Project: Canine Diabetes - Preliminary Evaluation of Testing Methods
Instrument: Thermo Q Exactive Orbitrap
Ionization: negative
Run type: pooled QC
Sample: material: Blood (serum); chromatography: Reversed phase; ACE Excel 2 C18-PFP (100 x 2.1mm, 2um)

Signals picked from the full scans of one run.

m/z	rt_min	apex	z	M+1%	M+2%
508.6644	0.68	9.9e4	-	-	-
412.7181	0.68	6.1e5	-	-	-
528.6350	0.68	4.2e5	-	-	-
340.7821	0.68	3.7e5	-	-	-
654.5807	0.68	2.2e5	-	-	-
712.5393	0.68	1.6e5	-	-	-
830.4511	0.68	1.6e5	-	-	-
672.5511	0.68	1.5e5	-	-	-
854.3712	0.68	1.5e5	-	-	-
582.6001	0.68	1.4e5	-	-	-
576.6535	0.68	1.3e5	-	-	-
574.6139	0.68	1.3e5	-	-	-
868.3512	0.68	1.2e5	-	-	-
240.8396	0.68	1.2e5	-	-	-
532.6289	0.68	1.1e5	-	-	-
848.4231	0.68	9.6e4	-	-	-
524.6413	0.68	9.6e4	-	-	-
470.6768	0.69	7.6e5	-	-	-
394.7468	0.69	5.8e5	-	-	-
164.9095	0.69	5.6e5	-	-	-
602.5684	0.69	4.6e5	-	-	-
588.5911	0.69	4.4e5	-	-	-
536.6667	0.69	4.1e5	-	-	-
466.6826	0.69	3.4e5	-	-	-
482.7031	0.69	2.7e5	-	-	-
644.5504	0.69	2.3e5	-	-	-
424.6986	0.69	2.2e5	-	-	-
836.4009	0.69	2.0e5	-	-	-
670.5573	0.69	1.9e5	-	-	-
846.4297	0.69	1.8e5	-	-	-
838.3958	0.69	1.7e5	-	-	-
818.4291	0.69	1.7e5	-	-	-
534.6695	0.69	1.7e5	-	-	-
660.5253	0.69	1.6e5	-	-	-
474.6704	0.69	1.5e5	-	-	-
662.5232	0.69	1.5e5	-	-	-
844.4306	0.69	1.5e5	-	-	-
254.8163	0.69	1.4e5	-	-	-
678.4990	0.69	1.3e5	-	-	-
722.5684	0.69	1.2e5	-	-	-
714.5341	0.69	1.2e5	-	-	-
724.5630	0.69	1.1e5	-	-	-
880.3749	0.69	1.0e5	-	-	-
468.6796	0.69	7.4e5	-	-	-
410.7210	0.69	7.2e5	-	-	-
480.7058	0.69	6.4e5	-	-	-
486.6508	0.69	5.8e5	-	-	-
368.7361	0.69	5.5e5	-	-	-
298.7978	0.69	5.1e5	-	-	-
612.5979	0.69	4.9e5	-	-	-
484.6539	0.69	4.5e5	-	-	-
370.7333	0.69	4.5e5	-	-	-
496.6801	0.69	4.2e5	-	-	-
604.5660	0.69	3.8e5	-	-	-
408.7240	0.69	3.5e5	-	-	-
610.5995	0.69	3.5e5	-	-	-
598.6197	0.69	3.5e5	-	-	-
366.7392	0.69	3.5e5	-	-	-
476.7118	0.69	3.5e5	-	-	-
554.6387	0.69	3.5e5	-	-	-
544.6090	0.69	3.3e5	-	-	-
414.7149	0.69	3.2e5	-	-	-
552.6406	0.69	3.2e5	-	-	-
618.5444	0.69	2.9e5	-	-	-
628.5730	0.69	2.7e5	-	-	-
620.5429	0.69	2.6e5	-	-	-
542.6127	0.69	2.6e5	-	-	-
590.5889	0.69	2.1e5	-	-	-
546.6073	0.69	1.9e5	-	-	-
606.5629	0.69	1.9e5	-	-	-
498.6773	0.69	1.8e5	-	-	-
656.5772	0.69	1.7e5	-	-	-
850.3760	0.69	1.6e5	-	-	-
834.4007	0.69	1.5e5	-	-	-
616.5446	0.69	1.5e5	-	-	-
316.7225	0.69	1.4e5	-	-	-
686.5329	0.69	1.3e5	-	-	-
606.5151	0.69	1.3e5	-	-	-
702.5106	0.69	1.2e5	-	-	-
728.5137	0.69	1.2e5	-	-	-
864.3972	0.69	1.2e5	-	-	-
854.4573	0.69	1.2e5	-	-	-
832.4515	0.69	1.1e5	-	-	-
622.5383	0.69	1.0e5	-	-	-
376.6786	0.69	9.7e4	-	-	-
420.7500	0.69	7.3e5	-	-	-
364.7881	0.69	6.6e5	-	-	-
308.7805	0.69	6.5e5	-	-	-
312.7750	0.69	5.4e5	-	-	-
378.7651	0.69	5.1e5	-	-	-
594.6253	0.69	4.9e5	-	-	-
418.7531	0.69	4.7e5	-	-	-
436.7239	0.69	4.5e5	-	-	-
428.7816	0.69	4.1e5	-	-	-
428.6921	0.69	3.7e5	-	-	-
426.6952	0.69	3.7e5	-	-	-
242.7900	0.69	3.5e5	-	-	-
614.5956	0.69	3.3e5	-	-	-
376.7679	0.69	3.2e5	-	-	-
356.7566	0.69	3.2e5	-	-	-
486.7403	0.69	3.2e5	-	-	-
600.5708	0.69	3.1e5	-	-	-
240.7932	0.69	2.8e5	-	-	-
620.6280	0.69	2.6e5	-	-	-
562.6693	0.69	2.3e5	-	-	-
380.7620	0.69	2.2e5	-	-	-
492.6859	0.69	2.2e5	-	-	-
482.6565	0.69	2.1e5	-	-	-
630.5717	0.69	2.1e5	-	-	-
636.6054	0.69	1.9e5	-	-	-
626.5733	0.69	1.9e5	-	-	-
444.7558	0.69	1.9e5	-	-	-
448.7498	0.69	1.8e5	-	-	-
696.5624	0.69	1.8e5	-	-	-
430.6894	0.69	1.8e5	-	-	-
860.4046	0.69	1.7e5	-	-	-
592.6279	0.69	1.7e5	-	-	-
314.7722	0.69	1.7e5	-	-	-
502.7148	0.69	1.7e5	-	-	-
862.4023	0.69	1.6e5	-	-	-
366.7853	0.69	1.6e5	-	-	-
668.5590	0.69	1.4e5	-	-	-
688.5268	0.69	1.4e5	-	-	-
720.4807	0.69	1.2e5	-	-	-
598.5730	0.69	1.2e5	-	-	-
550.6439	0.69	1.1e5	-	-	-
306.8296	0.70	7.3e5	-	-	-
430.7786	0.70	4.9e5	-	-	-
176.8894	0.70	4.7e5	-	-	-
320.8063	0.70	4.5e5	-	-	-
494.6827	0.70	4.1e5	-	-	-
318.8092	0.70	4.0e5	-	-	-
252.8191	0.70	3.7e5	-	-	-
250.8218	0.70	3.5e5	-	-	-
438.7213	0.70	3.4e5	-	-	-
490.7347	0.70	3.3e5	-	-	-
504.7116	0.70	3.2e5	-	-	-
622.6265	0.70	3.1e5	-	-	-
488.6483	0.70	2.8e5	-	-	-
432.7759	0.70	2.7e5	-	-	-
374.8169	0.70	2.6e5	-	-	-
638.6045	0.70	2.4e5	-	-	-
564.6678	0.70	2.2e5	-	-	-
388.7936	0.70	2.2e5	-	-	-
556.6361	0.70	2.2e5	-	-	-
434.7268	0.70	2.2e5	-	-	-
446.7528	0.70	2.2e5	-	-	-
506.7089	0.70	2.1e5	-	-	-
322.8039	0.70	1.9e5	-	-	-
624.6232	0.70	1.7e5	-	-	-
148.9042	0.70	1.7e5	-	-	-
514.7399	0.70	1.7e5	-	-	-
852.3748	0.70	1.6e5	-	-	-
260.8505	0.70	1.6e5	-	-	-
372.7306	0.70	1.5e5	-	-	-
676.5043	0.70	1.4e5	-	-	-
730.5103	0.70	1.4e5	-	-	-
678.5881	0.70	1.3e5	-	-	-
560.6725	0.70	1.1e5	-	-	-
870.4338	0.70	1.1e5	-	-	-
690.6141	0.70	9.9e4	-	-	-
618.6291	0.70	9.8e4	-	-	-
290.0371	0.70	3.5e5	-	-	-
186.9180	0.70	2.6e5	-	-	-
199.0335	0.70	2.6e5	-	-	-
236.0651	0.70	2.4e5	-	-	-
244.7875	0.70	2.3e5	-	-	-
386.7968	0.70	2.2e5	-	-	-
632.6559	0.70	1.8e5	-	-	-
248.8710	0.70	1.8e5	-	-	-
146.9064	0.70	1.6e5	-	-	-
738.5433	0.70	1.1e5	-	-	-
612.5077	0.70	1.0e5	-	-	-
161.9940	0.70	5.4e5	-	-	-
163.9910	0.70	1.5e5	-	-	-
152.0466	0.70	1.3e5	-	-	-
149.0455	0.71	6.0e5	-	-	-
85.0290	0.71	2.3e5	-	-	-
74.0241	0.71	2.0e5	-	-	-
374.6814	0.71	1.1e5	-	-	-
576.5648	0.71	7.5e5	-	-	-
578.5621	0.71	7.1e5	-	-	-
594.5366	0.71	5.3e5	-	-	-
560.5899	0.71	5.0e5	-	-	-
516.6091	0.71	4.9e5	-	-	-
592.5392	0.71	4.6e5	-	-	-
534.5806	0.71	4.6e5	-	-	-
474.6248	0.71	4.1e5	-	-	-
580.5589	0.71	4.0e5	-	-	-
334.1258	0.71	4.0e5	-	-	-
810.3965	0.71	3.3e5	-	-	-
478.6191	0.71	3.2e5	-	-	-
826.3690	0.71	3.0e5	-	-	-
596.5325	0.71	2.8e5	-	-	-
828.3677	0.71	2.7e5	-	-	-
456.6539	0.71	2.7e5	-	-	-
558.5925	0.71	2.7e5	-	-	-
812.3928	0.71	2.7e5	-	-	-
652.4943	0.71	2.6e5	-	-	-
636.5202	0.71	2.5e5	-	-	-
